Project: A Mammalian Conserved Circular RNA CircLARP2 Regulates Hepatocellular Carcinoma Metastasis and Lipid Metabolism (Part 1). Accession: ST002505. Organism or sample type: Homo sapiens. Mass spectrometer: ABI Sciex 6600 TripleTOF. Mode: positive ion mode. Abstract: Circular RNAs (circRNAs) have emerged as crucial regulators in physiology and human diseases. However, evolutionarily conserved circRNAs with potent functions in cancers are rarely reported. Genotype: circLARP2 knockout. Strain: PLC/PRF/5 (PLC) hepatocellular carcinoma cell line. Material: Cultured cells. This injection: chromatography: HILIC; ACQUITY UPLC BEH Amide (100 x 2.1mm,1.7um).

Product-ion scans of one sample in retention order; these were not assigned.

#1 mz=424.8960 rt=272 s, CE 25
abundant, 25-100%: m/z 90.977 220.934 288.921

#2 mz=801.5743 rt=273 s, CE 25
abundant, 25-100%: m/z 323.226 341.236 397.262 443.268
less abundant, 5-25%: m/z 163.158 184.073 359.247 415.271 457.698 484.289 489.315 581.605 663.524 681.531
low abundance, 0-5%: m/z 198.066

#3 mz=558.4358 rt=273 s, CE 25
abundant, 25-100%: m/z 256.263 558.436
low abundance, 0-5%: m/z 499.314 540.424

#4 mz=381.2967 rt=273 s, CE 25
abundant, 25-100%: m/z 381.297
low abundance, 0-5%: m/z 80.948

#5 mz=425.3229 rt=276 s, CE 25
abundant, 25-100%: m/z 425.323
low abundance, 0-5%: m/z 90.977 220.934 288.921

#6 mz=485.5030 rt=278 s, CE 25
abundant, 25-100%: m/z 256.263 485.503
low abundance, 0-5%: m/z 228.231 284.294

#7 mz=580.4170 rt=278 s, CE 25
abundant, 25-100%: m/z 580.418
low abundance, 0-5%: m/z 90.977 214.233 214.255 376.900

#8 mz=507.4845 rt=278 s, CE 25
abundant, 25-100%: m/z 507.485
low abundance, 0-5%: m/z 90.977 220.934 264.992 283.003 328.188 489.486

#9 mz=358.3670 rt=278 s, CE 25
abundant, 25-100%: m/z 358.367
less abundant, 5-25%: m/z 90.977
low abundance, 0-5%: m/z 80.948 113.009 134.923 168.963 220.935 221.938 222.993 241.001 254.284 298.877 309.137 335.117 353.128

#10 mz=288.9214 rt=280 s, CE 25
abundant, 25-100%: m/z 90.977 220.934

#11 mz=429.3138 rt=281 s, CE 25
abundant, 25-100%: m/z 326.296 429.315
less abundant, 5-25%: m/z 96.939 157.999 194.825 216.115 268.301 412.288

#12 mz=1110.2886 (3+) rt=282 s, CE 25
abundant, 25-100%: m/z 586.309
less abundant, 5-25%: m/z 86.097 120.081 159.091 175.119 569.280 587.310 671.877 699.391 700.393 707.392 770.431 782.380 865.975 866.478 871.468 912.485 958.507 959.512 1057.577 1058.580 1298.708
